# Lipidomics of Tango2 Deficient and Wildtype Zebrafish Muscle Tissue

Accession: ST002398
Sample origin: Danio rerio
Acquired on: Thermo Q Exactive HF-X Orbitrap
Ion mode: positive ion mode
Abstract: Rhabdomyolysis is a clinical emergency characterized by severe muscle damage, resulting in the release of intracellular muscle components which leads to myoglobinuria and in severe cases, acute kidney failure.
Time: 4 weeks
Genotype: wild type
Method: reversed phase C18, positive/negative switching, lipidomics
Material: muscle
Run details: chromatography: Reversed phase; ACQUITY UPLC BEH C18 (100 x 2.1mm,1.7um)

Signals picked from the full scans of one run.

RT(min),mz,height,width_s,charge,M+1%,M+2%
11.06,824.6163,5.5e7,6,1,50,-
11.06,718.5750,4.8e7,8,1,49,-
11.06,752.5598,4.5e7,8,-,-,-
11.06,1496.1839,2.1e7,8,-,-,-
11.06,622.5415,1.8e7,8,1,53,-
11.06,809.6250,1.3e7,5,-,-,-
11.06,835.6714,1.2e7,6,-,-,-
11.06,1576.2337,1.0e7,8,-,-,-
11.06,1541.1305,6.3e6,16,-,-,-
11.06,1283.8207,6.0e6,8,1,90,-
11.06,737.5109,4.2e6,10,-,-,-
11.06,1639.2463,3.9e6,11,-,-,-
11.09,733.6228,3.3e7,6,1,48,13
11.09,770.6069,2.3e7,15,1,35,-
11.09,587.5035,1.8e7,8,1,40,-
11.09,605.5142,1.8e7,6,1,34,-
11.09,868.6445,1.6e7,9,1,66,16
11.09,784.6233,1.0e7,16,1,55,-
11.09,1476.1059,6.9e6,5,1,66,-
11.09,804.5931,4.9e6,9,-,-,-
11.09,715.5454,4.0e6,13,-,-,-
11.09,839.5642,3.6e6,71,-,-,-
11.09,740.5591,3.1e6,10,-,-,-
11.09,504.3449,3.0e6,14,-,-,-
11.11,820.5852,3.1e7,9,1,60,-
11.11,679.5666,1.8e7,9,1,43,12
11.11,1553.1754,1.5e7,5,-,-,-
11.11,777.6481,7.5e6,6,-,-,-
11.11,706.5389,5.4e6,15,-,-,-
11.11,565.5197,4.8e6,14,-,-,-
11.11,1351.3760,3.4e6,34,-,-,-
11.11,788.5434,3.3e6,9,-,-,-
11.13,1520.2039,4.9e7,9,1,90,-
11.13,829.6796,2.1e7,8,1,43,18
11.13,754.5374,5.5e6,15,-,-,-
11.13,264.2688,5.2e6,18,-,-,-
11.13,1205.3346,4.9e6,28,-,-,-
11.13,1663.2462,2.8e6,6,-,-,-
11.15,1506.1856,3.7e7,8,1,83,56
11.15,1572.1299,2.1e7,6,1,112,-
